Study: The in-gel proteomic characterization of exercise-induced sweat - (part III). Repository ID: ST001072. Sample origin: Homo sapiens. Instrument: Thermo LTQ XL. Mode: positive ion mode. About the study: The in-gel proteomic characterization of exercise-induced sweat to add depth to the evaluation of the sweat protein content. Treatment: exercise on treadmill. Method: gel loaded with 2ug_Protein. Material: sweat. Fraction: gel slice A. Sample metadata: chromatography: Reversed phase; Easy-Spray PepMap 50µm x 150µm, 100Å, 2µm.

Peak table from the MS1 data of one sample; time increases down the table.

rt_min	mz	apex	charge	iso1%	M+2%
58.67	369.264	1.8e4	-	-	-
58.79	367.269	4.7e4	-	-	-
58.79	581.426	3.6e4	1	34	-
58.79	352.339	2.3e4	-	-	-
58.79	483.352	1.9e4	-	-	-
58.79	746.528	6.0e3	-	-	-
59.05	707.454	6.8e3	-	-	-
59.05	931.518	4.0e3	-	-	-
59.19	603.409	3.2e4	-	-	-
59.19	832.606	1.3e4	-	-	-
59.33	908.677	1.1e4	-	-	-
59.33	890.648	7.0e3	-	-	-
59.33	823.538	5.2e3	1	50	-
59.33	1009.740	1.6e3	-	-	-
59.33	537.337	1.5e3	-	-	-
59.47	948.691	5.4e3	-	-	-
59.47	661.450	2.4e3	-	-	-
59.62	838.551	3.8e3	-	-	-
59.62	750.499	1.3e3	-	-	-
59.76	675.427	6.1e2	-	-	-
59.90	621.417	4.5e4	1	32	7
59.90	1080.797	3.4e4	1	62	22
59.90	1085.753	1.8e4	1	59	24
59.90	619.402	1.0e4	1	33	-
59.90	563.375	9.4e3	1	31	7
59.90	639.628	7.4e3	1	52	-
59.90	503.318	1.5e3	-	-	-
60.04	352.339	4.4e4	1	22	-
60.04	732.546	7.9e3	1	38	-
60.04	681.465	7.0e3	-	-	-
60.04	649.412	4.0e3	1	34	-
60.04	591.370	3.2e3	1	39	-
60.18	381.279	1.4e4	1	20	-
60.18	677.443	1.4e4	1	33	-
60.18	607.175	9.1e3	1	54	-
60.18	398.241	7.3e3	-	-	-
60.18	683.206	7.0e3	1	61	-
60.18	531.143	5.9e3	-	-	-
60.18	505.334	5.2e3	1	28	-
60.18	411.122	4.5e3	1	29	-
